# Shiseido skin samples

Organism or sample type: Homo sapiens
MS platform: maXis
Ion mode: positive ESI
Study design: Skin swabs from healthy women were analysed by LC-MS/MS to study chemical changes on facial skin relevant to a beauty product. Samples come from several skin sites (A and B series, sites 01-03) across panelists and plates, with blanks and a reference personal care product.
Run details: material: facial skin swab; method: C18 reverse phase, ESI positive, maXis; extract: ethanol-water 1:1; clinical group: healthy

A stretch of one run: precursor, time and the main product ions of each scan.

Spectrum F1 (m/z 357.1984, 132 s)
89.057 [413]
99.044 [159]
101.060 [391]
133.084 [999]
145.091 [521]
151.083 [163]
151.135 [146]
189.111 [197]
207.127 [465]
227.084 [161]
239.156 [127]
251.153 [117]
270.864 [154]
326.954 [166]
335.101 [110]
341.180 [123]
355.183 [135]
355.242 [190]

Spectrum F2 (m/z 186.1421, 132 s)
95.084 [999]
96.088 [176]
105.045 [192]
123.079 [754]
134.976 [241]
144.985 [181]
148.973 [196]
149.980 [149]
153.050 [222]
154.068 [144]
160.046 [43]
165.033 [114]
166.958 [134]
166.984 [297]
169.119 [364]
170.053 [65]
170.131 [144]

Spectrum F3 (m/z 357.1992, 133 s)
89.063 [181]
99.044 [174]
101.060 [236]
133.084 [999]
145.086 [647]
163.090 [184]
189.111 [437]
190.121 [124]
207.124 [210]
221.082 [207]
241.094 [146]
250.123 [167]
260.915 [126]
269.149 [172]
295.174 [224]
313.182 [274]
341.174 [184]
350.855 [167]

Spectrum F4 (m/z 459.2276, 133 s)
97.029 [113]
99.040 [89]
133.084 [121]
141.056 [158]
153.053 [361]
171.063 [175]
177.115 [201]
185.079 [568]
195.120 [324]
215.090 [574]
216.094 [98]
229.107 [389]
239.149 [163]
259.117 [999]
260.120 [129]
273.134 [196]
427.219 [778]
428.225 [105]

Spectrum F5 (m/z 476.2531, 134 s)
89.056 [59]
133.087 [130]
153.050 [69]
171.063 [187]
177.111 [108]
185.078 [88]
195.120 [132]
215.090 [255]
229.105 [147]
239.148 [87]
249.098 [101]
259.115 [359]
260.119 [62]
273.135 [122]
303.143 [296]
427.218 [999]
428.218 [263]
429.223 [63]

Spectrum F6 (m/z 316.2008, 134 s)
102.090 [999]
115.040 [74]
123.119 [223]
128.108 [116]
133.059 [73]
159.118 [90]
161.009 [86]
173.110 [89]
185.078 [81]
197.087 [166]
209.083 [261]
227.094 [143]
249.095 [77]
249.116 [87]
250.082 [72]
263.098 [89]
281.130 [94]
313.902 [76]

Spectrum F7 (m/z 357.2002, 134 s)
89.058 [333]
99.040 [340]
119.072 [288]
133.084 [659]
145.083 [486]
151.102 [292]
163.092 [404]
177.107 [269]
189.113 [999]
195.122 [355]
207.134 [254]
211.984 [370]
237.051 [486]
239.143 [516]
255.063 [490]
257.044 [340]
311.987 [285]
355.218 [363]

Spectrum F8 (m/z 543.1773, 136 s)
215.018 [26]
231.053 [26]
251.080 [24]
303.076 [31]
347.103 [105]
348.099 [28]
365.116 [57]
391.124 [47]
409.137 [70]
435.154 [26]
453.173 [35]
470.985 [26]
497.191 [999]
498.197 [334]
499.202 [59]
501.181 [28]
510.496 [28]
519.133 [26]

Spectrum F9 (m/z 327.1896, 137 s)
89.059 [733]
89.079 [45]
106.050 [26]
131.072 [44]
133.085 [999]
134.091 [37]
177.111 [584]
178.112 [45]
195.127 [37]
217.105 [29]
221.137 [244]
239.149 [182]
240.158 [81]
259.059 [29]
260.073 [26]
277.062 [35]
284.179 [37]
309.192 [50]

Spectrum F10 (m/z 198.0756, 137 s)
125.055 [298]
132.041 [999]
137.058 [454]
145.051 [635]
154.055 [719]
158.967 [303]
174.991 [360]
175.028 [379]
179.990 [724]
189.036 [450]
192.980 [365]

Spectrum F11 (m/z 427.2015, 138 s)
97.030 [185]
146.020 [201]
151.094 [570]
153.054 [589]
171.064 [180]
172.070 [189]
173.080 [310]
185.082 [193]
195.121 [312]
198.083 [187]
215.091 [999]
241.107 [205]
259.116 [558]
273.121 [201]
277.130 [570]
303.149 [275]
325.056 [185]
357.925 [203]

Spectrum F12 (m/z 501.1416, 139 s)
153.012 [350]
171.049 [536]
171.064 [505]
209.085 [541]
219.094 [747]
249.098 [999]
321.929 [520]
365.118 [294]
447.174 [561]
451.171 [500]
453.181 [329]
454.173 [335]
471.113 [458]
481.480 [340]
482.239 [340]
498.214 [314]
498.492 [278]
499.164 [309]

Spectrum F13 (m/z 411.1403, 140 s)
101.056 [84]
183.083 [81]
189.037 [59]
217.086 [81]
229.115 [62]
233.075 [71]
238.020 [55]
249.096 [129]
277.093 [241]
313.196 [72]
321.125 [106]
322.122 [107]
327.178 [68]
365.150 [999]
366.150 [140]
395.206 [57]
409.181 [84]
409.202 [105]

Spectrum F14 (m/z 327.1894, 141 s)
89.058 [591]
133.084 [999]
173.039 [530]
174.062 [359]
177.108 [839]
178.113 [364]
202.074 [651]
221.133 [408]
229.153 [243]
242.979 [425]
249.098 [436]
254.963 [425]
264.895 [221]
285.087 [226]
290.081 [375]
290.289 [475]
307.899 [557]
325.272 [381]

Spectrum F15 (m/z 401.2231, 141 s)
89.062 [112]
101.059 [94]
133.086 [999]
145.083 [261]
151.099 [140]
177.112 [421]
189.112 [378]
195.122 [335]
225.140 [86]
239.146 [121]
251.144 [135]
251.172 [86]
259.860 [91]
269.156 [131]
271.113 [134]
295.176 [130]
313.182 [165]
357.212 [145]

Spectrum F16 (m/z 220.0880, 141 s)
145.047 [190]
154.055 [279]
160.057 [154]
167.059 [168]
175.025 [103]
175.057 [198]
176.069 [746]
187.026 [107]
189.079 [298]
198.081 [999]
199.082 [139]
207.050 [109]

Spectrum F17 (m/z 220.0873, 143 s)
139.050 [186]
145.000 [367]
145.019 [475]
151.074 [321]
152.059 [296]
154.054 [628]
167.062 [999]
168.063 [275]
176.071 [639]
183.031 [239]
189.079 [260]
198.086 [846]
199.083 [432]
202.189 [114]
202.970 [221]
207.053 [624]
213.816 [64]

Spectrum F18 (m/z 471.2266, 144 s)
87.043 [160]
97.030 [129]
109.027 [216]
153.053 [307]
171.063 [293]
195.123 [312]
215.094 [363]
216.089 [196]
220.093 [197]
229.108 [155]
239.149 [210]
259.117 [769]
271.110 [285]
303.142 [999]
304.155 [158]
347.171 [450]
348.174 [167]
365.178 [124]

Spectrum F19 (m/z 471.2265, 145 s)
89.059 [284]
125.057 [177]
133.088 [177]
151.098 [180]
153.056 [539]
154.056 [224]
171.060 [144]
195.123 [224]
197.082 [148]
215.090 [999]
241.103 [209]
259.116 [920]
260.121 [203]
285.134 [186]
303.144 [924]
321.153 [150]
347.171 [720]
348.170 [234]

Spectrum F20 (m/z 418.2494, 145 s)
89.058 [99]
101.062 [83]
133.084 [113]
143.081 [33]
159.034 [49]
195.124 [43]
247.036 [33]
259.079 [32]
259.149 [32]
280.973 [41]
295.164 [32]
358.022 [45]
379.895 [57]
387.882 [36]
401.237 [999]
401.366 [34]
402.247 [252]
403.245 [42]

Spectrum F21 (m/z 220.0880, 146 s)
109.029 [320]
117.932 [508]
135.046 [414]
145.051 [999]
149.039 [342]
176.071 [519]
178.035 [441]
183.979 [579]
198.083 [304]
202.045 [541]

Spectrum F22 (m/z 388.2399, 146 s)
89.061 [23]
133.085 [155]
177.112 [106]
221.136 [36]
283.174 [30]
327.202 [22]
371.227 [999]
372.231 [161]

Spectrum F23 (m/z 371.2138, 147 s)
89.059 [368]
89.084 [32]
107.079 [37]
131.066 [23]
133.085 [999]
133.127 [21]
134.092 [23]
175.097 [25]
177.112 [701]
178.117 [39]
221.136 [187]
222.152 [23]
239.151 [52]
265.165 [29]
283.177 [153]
284.175 [48]
327.204 [111]
327.883 [20]

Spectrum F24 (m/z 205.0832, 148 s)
125.904 [20]
139.052 [82]
141.047 [118]
143.008 [82]
159.050 [128]
161.063 [559]
163.030 [123]
170.963 [62]
174.071 [219]
181.014 [105]
183.075 [999]
189.040 [140]

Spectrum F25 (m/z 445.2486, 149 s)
89.060 [222]
101.058 [132]
133.085 [999]
134.089 [278]
145.086 [151]
177.111 [404]
189.111 [257]
195.120 [264]
207.120 [188]
229.108 [95]
239.144 [241]
251.148 [146]
252.152 [90]
271.113 [95]
295.175 [162]
357.213 [252]
371.225 [129]
401.236 [88]

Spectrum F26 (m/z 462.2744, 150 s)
89.056 [36]
133.084 [135]
145.085 [81]
177.113 [25]
189.111 [22]
195.121 [29]
251.152 [25]
283.169 [22]
303.083 [35]
304.088 [21]
357.226 [22]
445.265 [999]
446.270 [125]
447.275 [47]

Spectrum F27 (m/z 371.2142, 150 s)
133.095 [586]
153.052 [522]
177.108 [999]
177.123 [751]
182.052 [719]
197.086 [420]
197.129 [579]
207.159 [522]
208.092 [108]
229.060 [235]
265.214 [446]
276.108 [382]
291.081 [598]
312.177 [318]
328.091 [522]
364.080 [706]
369.182 [350]

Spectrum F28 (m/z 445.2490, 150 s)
89.060 [289]
101.059 [133]
111.041 [121]
133.085 [999]
145.090 [457]
177.110 [573]
189.113 [300]
195.122 [237]
207.120 [121]
215.132 [200]
239.155 [183]
265.144 [581]
266.145 [132]
296.185 [213]
297.943 [120]
303.154 [156]
357.209 [175]
397.202 [151]

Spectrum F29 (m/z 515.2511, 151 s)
109.028 [190]
125.060 [135]
133.085 [410]
153.052 [536]
197.083 [283]
215.091 [320]
241.105 [197]
242.107 [213]
259.119 [768]
260.121 [190]
285.129 [124]
293.125 [745]
303.143 [560]
304.150 [159]
329.160 [108]
347.170 [999]
348.168 [149]
391.195 [499]

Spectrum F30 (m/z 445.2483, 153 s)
89.063 [300]
133.065 [335]
134.089 [545]
171.103 [283]
173.091 [290]
177.109 [506]
190.118 [297]
195.120 [503]
203.139 [349]
233.136 [510]
265.142 [999]
295.178 [608]
298.032 [279]
301.116 [458]
307.143 [307]
312.095 [381]
401.167 [356]
426.996 [444]

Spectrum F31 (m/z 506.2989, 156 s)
101.064 [21]
133.084 [84]
145.086 [44]
177.112 [68]
189.113 [39]
239.148 [42]
437.231 [60]
489.291 [999]
490.293 [278]
491.291 [47]

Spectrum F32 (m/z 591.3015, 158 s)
109.027 [92]
133.085 [100]
153.054 [244]
195.123 [125]
197.080 [130]
215.091 [129]
239.148 [141]
241.107 [331]
259.117 [270]
285.134 [181]
303.143 [381]
347.170 [731]
348.173 [152]
391.196 [999]
392.199 [226]
435.223 [337]
436.226 [80]
559.295 [236]

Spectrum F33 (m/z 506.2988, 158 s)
89.058 [115]
101.056 [40]
117.092 [41]
133.084 [135]
177.113 [138]
215.126 [83]
251.149 [58]
281.868 [40]
283.181 [47]
283.198 [39]
315.135 [82]
334.151 [42]
441.982 [43]
445.256 [60]
464.056 [40]
489.291 [999]
490.297 [270]
491.295 [53]

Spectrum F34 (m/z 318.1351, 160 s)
89.058 [606]
107.069 [351]
125.055 [203]
133.085 [686]
151.096 [605]
153.055 [724]
177.113 [190]
185.082 [173]
195.060 [253]
195.122 [782]
197.084 [227]
219.078 [173]
239.150 [342]
241.101 [216]
259.118 [400]
303.144 [386]
305.151 [180]
316.140 [999]

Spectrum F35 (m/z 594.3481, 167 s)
131.071 [58]
133.087 [184]
145.085 [91]
177.111 [145]
189.119 [51]
222.142 [34]
239.140 [47]
337.657 [34]
521.144 [41]
525.289 [90]
527.301 [44]
529.156 [34]
532.062 [37]
547.271 [60]
577.261 [36]
577.342 [999]
578.347 [220]
579.361 [40]

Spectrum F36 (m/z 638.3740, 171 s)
89.057 [121]
89.074 [52]
133.086 [259]
173.064 [49]
177.115 [92]
215.124 [49]
233.067 [77]
283.173 [49]
359.160 [182]
359.666 [249]
381.173 [156]
381.682 [71]
500.086 [49]
519.139 [65]
547.215 [66]
569.308 [140]
621.369 [999]
622.368 [268]

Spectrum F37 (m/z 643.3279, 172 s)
153.054 [96]
160.056 [62]
181.050 [91]
182.050 [65]
204.081 [77]
347.186 [59]
373.683 [64]
381.174 [192]
381.680 [86]
399.670 [66]
403.191 [999]
403.695 [635]
403.816 [64]
404.184 [113]
405.186 [120]
582.960 [78]
587.209 [58]
609.264 [67]

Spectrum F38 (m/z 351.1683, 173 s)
109.030 [289]
129.050 [385]
133.088 [173]
173.076 [999]
207.127 [196]
260.135 [325]
261.133 [657]
263.112 [229]
273.135 [246]
289.094 [226]
292.162 [212]
304.152 [222]
312.883 [441]
330.161 [302]
333.209 [153]
341.163 [332]
347.168 [285]
349.198 [259]

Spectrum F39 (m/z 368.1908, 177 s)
89.060 [709]
99.041 [464]
109.027 [958]
129.057 [261]
133.087 [529]
135.044 [219]
151.098 [290]
153.053 [999]
177.109 [517]
195.122 [729]
197.085 [521]
241.107 [255]
277.101 [204]
283.177 [374]
303.148 [270]
347.171 [758]
366.177 [748]
366.663 [266]

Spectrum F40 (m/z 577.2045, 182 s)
177.111 [591]
185.078 [327]
195.122 [611]
197.079 [345]
215.090 [682]
241.107 [798]
259.119 [376]
273.134 [276]
285.136 [433]
303.139 [999]
321.151 [303]
347.174 [504]
348.165 [290]
361.180 [303]
391.199 [656]
435.235 [315]
479.246 [956]
575.284 [837]

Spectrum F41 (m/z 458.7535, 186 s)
133.086 [624]
153.051 [317]
195.126 [420]
197.080 [329]
217.105 [625]
239.149 [773]
241.106 [334]
261.132 [846]
283.175 [408]
305.156 [999]
327.198 [312]
344.229 [308]
347.174 [319]
349.187 [946]
391.191 [294]
393.210 [673]
435.223 [808]
437.234 [418]

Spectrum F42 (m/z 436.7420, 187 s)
127.037 [308]
133.086 [785]
153.054 [532]
195.122 [435]
196.125 [392]
217.104 [999]
239.148 [798]
251.080 [539]
261.133 [635]
285.132 [432]
305.158 [816]
306.169 [312]
327.202 [474]
349.188 [562]
393.214 [370]
412.185 [964]
412.679 [591]
435.222 [519]

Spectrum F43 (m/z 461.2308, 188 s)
89.059 [386]
133.087 [300]
153.053 [315]
173.076 [708]
195.120 [538]
217.104 [824]
239.146 [231]
241.107 [290]
261.130 [879]
262.134 [209]
283.174 [300]
305.158 [999]
306.158 [203]
347.170 [222]
349.179 [539]
391.199 [200]
393.209 [340]
435.224 [353]

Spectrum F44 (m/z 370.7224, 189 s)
87.041 [138]
89.059 [999]
131.074 [66]
133.084 [950]
144.074 [128]
155.096 [122]
166.086 [108]
177.112 [721]
188.100 [131]
195.120 [64]
199.123 [177]
217.105 [73]
221.137 [394]
243.156 [119]
265.161 [122]
283.174 [108]
327.198 [156]
362.217 [113]

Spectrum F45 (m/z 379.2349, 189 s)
89.059 [999]
133.086 [847]
175.093 [113]
177.109 [484]
189.042 [110]
196.084 [185]
217.102 [137]
254.142 [133]
262.135 [107]
277.093 [157]
321.124 [177]
337.171 [108]
359.180 [220]
359.686 [125]
362.228 [280]
362.720 [178]
370.729 [200]
373.211 [189]

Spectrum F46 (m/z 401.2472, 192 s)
89.059 [457]
133.085 [999]
144.075 [83]
166.092 [96]
177.112 [463]
188.102 [167]
210.115 [144]
221.138 [142]
232.127 [241]
233.071 [175]
254.142 [155]
277.096 [86]
283.176 [143]
381.192 [110]
384.233 [334]
392.746 [166]
395.226 [375]
395.729 [181]

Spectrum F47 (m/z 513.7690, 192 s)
133.087 [999]
153.054 [237]
195.120 [348]
207.050 [235]
217.105 [397]
239.147 [445]
261.133 [458]
262.128 [250]
283.176 [613]
305.160 [394]
306.163 [313]
327.200 [230]
349.179 [568]
350.193 [260]
393.216 [317]
417.204 [230]
437.235 [357]
479.248 [296]

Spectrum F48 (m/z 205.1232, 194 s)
165.138 [117]
176.091 [198]
178.118 [999]
179.007 [158]
179.126 [123]
196.123 [174]

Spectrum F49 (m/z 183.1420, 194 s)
89.938 [39]
100.076 [157]
123.046 [52]
153.053 [37]
156.137 [999]
157.139 [185]
159.966 [57]
159.986 [30]
160.017 [56]
177.979 [48]

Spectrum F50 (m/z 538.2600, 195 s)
177.117 [290]
197.082 [318]
261.130 [575]
283.175 [515]
329.158 [390]
335.203 [282]
349.182 [390]
393.209 [577]
405.221 [350]
409.824 [308]
413.175 [376]
437.229 [751]
479.253 [310]
511.272 [354]
523.271 [680]
535.268 [997]
535.768 [999]
536.272 [342]

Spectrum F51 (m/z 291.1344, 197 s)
125.035 [249]
137.009 [200]
174.069 [830]
197.132 [72]
213.964 [177]
233.075 [756]
235.072 [123]
240.111 [999]
251.085 [309]
263.078 [146]
267.171 [430]
277.096 [896]
281.085 [243]
289.146 [238]
289.193 [163]

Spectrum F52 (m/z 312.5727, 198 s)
99.042 [187]
138.021 [277]
147.033 [257]
151.960 [184]
178.997 [304]
181.047 [999]
182.056 [217]
193.075 [232]
273.022 [189]
276.911 [224]
279.128 [222]
291.036 [222]
292.073 [184]
294.121 [162]
297.155 [339]
301.079 [299]
303.033 [174]
311.069 [189]

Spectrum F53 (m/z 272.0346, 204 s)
151.039 [498]
163.040 [343]
169.049 [667]
183.081 [195]
187.963 [381]
225.004 [180]
230.013 [232]
235.053 [192]
237.028 [229]
243.020 [999]
244.009 [278]
245.032 [576]
252.952 [252]
254.969 [240]
255.035 [381]
261.027 [401]
262.914 [384]
268.103 [255]

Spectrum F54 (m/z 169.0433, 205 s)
96.051 [24]
149.937 [61]
150.049 [56]
151.039 [999]
153.079 [77]

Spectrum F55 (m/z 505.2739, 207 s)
89.058 [570]
117.090 [61]
133.084 [999]
144.075 [113]
166.090 [140]
175.098 [68]
177.111 [537]
178.117 [56]
188.103 [219]
210.114 [59]
221.138 [239]
232.129 [122]
239.146 [65]
254.142 [74]
265.164 [91]
283.176 [141]
327.205 [72]
349.180 [46]

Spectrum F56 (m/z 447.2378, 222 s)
87.043 [45]
89.058 [353]
102.068 [69]
107.066 [47]
111.073 [35]
131.069 [36]
133.085 [999]
134.087 [58]
146.093 [43]
155.098 [80]
175.097 [61]
177.112 [553]
178.114 [68]
199.124 [36]
221.140 [124]
266.166 [37]
283.175 [160]
371.225 [46]

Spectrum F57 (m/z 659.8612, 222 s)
89.058 [170]
90.062 [135]
133.086 [999]
221.136 [267]
232.127 [182]
262.127 [131]
283.185 [177]
297.154 [132]
301.100 [143]
322.025 [162]
328.188 [135]
404.050 [160]
417.117 [132]
496.285 [140]
525.303 [179]
541.769 [163]
556.804 [129]
583.254 [133]

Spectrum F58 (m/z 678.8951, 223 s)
89.058 [441]
113.062 [130]
131.067 [224]
133.085 [999]
168.106 [106]
177.112 [479]
188.102 [114]
210.112 [125]
221.139 [241]
307.156 [104]
353.216 [165]
366.866 [136]
371.223 [182]
405.161 [106]
456.145 [105]
474.238 [132]
525.243 [110]
551.291 [137]

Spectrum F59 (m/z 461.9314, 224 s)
89.060 [622]
107.073 [195]
133.085 [999]
155.096 [402]
164.101 [128]
166.089 [109]
177.113 [513]
221.139 [263]
265.161 [112]
283.180 [291]
284.181 [141]
327.206 [151]
341.066 [117]
370.875 [132]
372.112 [109]
406.901 [100]
428.852 [140]
451.157 [124]

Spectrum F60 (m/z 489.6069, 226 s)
89.059 [705]
102.066 [75]
117.086 [73]
131.069 [106]
133.085 [999]
137.063 [74]
155.104 [109]
166.090 [131]
177.112 [586]
199.124 [158]
210.115 [141]
219.114 [79]
221.141 [201]
232.129 [96]
239.149 [125]
243.149 [147]
283.177 [172]
393.208 [101]

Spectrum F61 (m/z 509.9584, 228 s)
89.059 [412]
111.071 [68]
117.094 [68]
131.069 [109]
133.084 [999]
146.093 [97]
155.098 [74]
175.096 [121]
177.112 [638]
178.113 [100]
199.126 [165]
221.136 [350]
265.163 [142]
283.175 [139]
309.193 [89]
498.491 [88]
507.316 [67]
507.500 [126]

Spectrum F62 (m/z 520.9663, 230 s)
89.058 [399]
133.086 [999]
177.109 [218]
318.078 [177]
327.199 [128]
350.925 [139]
410.123 [130]
462.250 [130]
492.262 [149]
497.106 [127]
498.494 [240]
498.586 [123]
507.493 [488]
507.987 [302]
508.451 [154]
517.504 [126]
518.907 [129]
519.311 [150]

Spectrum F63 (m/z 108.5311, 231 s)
88.020 [999]
90.948 [440]
96.005 [847]

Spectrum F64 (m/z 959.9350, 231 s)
167.092 [945]
209.073 [738]
282.105 [646]
283.094 [768]
343.124 [715]
372.086 [730]
376.118 [661]
399.313 [799]
414.126 [784]
416.081 [999]
638.970 [715]
675.377 [707]
705.074 [661]
795.247 [692]
935.367 [653]
945.683 [815]
956.329 [830]
957.351 [984]

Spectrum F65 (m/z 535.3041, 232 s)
89.058 [796]
124.074 [234]
133.083 [554]
177.117 [999]
199.121 [174]
212.132 [187]
218.049 [160]
222.012 [178]
223.141 [189]
239.159 [176]
270.092 [232]
305.965 [191]
306.127 [191]
320.182 [166]
356.131 [197]
360.065 [174]
469.748 [222]
525.485 [211]

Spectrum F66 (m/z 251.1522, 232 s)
123.120 [591]
176.935 [271]
215.028 [307]
215.952 [317]
216.950 [227]
229.020 [327]
231.983 [100]
234.953 [999]
235.151 [187]
245.086 [187]

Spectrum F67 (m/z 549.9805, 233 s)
89.060 [624]
133.086 [999]
157.085 [193]
177.113 [525]
181.054 [299]
195.132 [207]
211.167 [222]
221.136 [293]
226.085 [193]
384.879 [191]
392.104 [177]
403.129 [209]
459.466 [252]
469.952 [268]
487.314 [227]
506.440 [197]
509.104 [180]
527.000 [209]

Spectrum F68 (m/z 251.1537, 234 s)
97.109 [46]
186.924 [106]
198.931 [170]
203.916 [266]
206.900 [185]
216.933 [200]
230.917 [383]
233.090 [180]
233.152 [299]
233.989 [208]
234.953 [999]
238.016 [205]
243.169 [274]
245.962 [413]
246.966 [142]

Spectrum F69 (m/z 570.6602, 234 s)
120.049 [307]
133.089 [999]
143.111 [336]
166.090 [320]
177.110 [491]
178.115 [592]
219.123 [372]
221.132 [989]
253.032 [291]
269.050 [330]
313.206 [288]
345.875 [294]
372.297 [320]
437.235 [343]
460.817 [291]
490.710 [327]
523.800 [433]
549.431 [320]

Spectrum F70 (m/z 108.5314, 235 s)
82.205 [66]
87.001 [597]
89.959 [324]
95.008 [247]
95.851 [66]
98.510 [999]
98.685 [147]
99.532 [387]

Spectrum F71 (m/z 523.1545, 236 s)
89.058 [999]
103.072 [268]
133.085 [889]
145.091 [261]
151.096 [285]
177.113 [845]
179.116 [258]
221.137 [453]
224.053 [273]
277.105 [256]
296.178 [283]
297.118 [270]
353.210 [275]
469.371 [305]
497.757 [344]
498.653 [327]
507.500 [407]
509.482 [395]

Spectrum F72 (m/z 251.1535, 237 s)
168.145 [224]
177.022 [203]
207.173 [61]
233.066 [37]
233.145 [158]
234.952 [999]
248.013 [174]

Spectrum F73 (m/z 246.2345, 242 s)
121.065 [999]
133.038 [389]
174.932 [478]
228.221 [191]
242.934 [323]
242.995 [574]
244.115 [413]

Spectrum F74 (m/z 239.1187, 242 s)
131.000 [94]
163.073 [999]
163.143 [178]
164.076 [122]
172.986 [107]
189.019 [39]
194.122 [159]
230.933 [207]
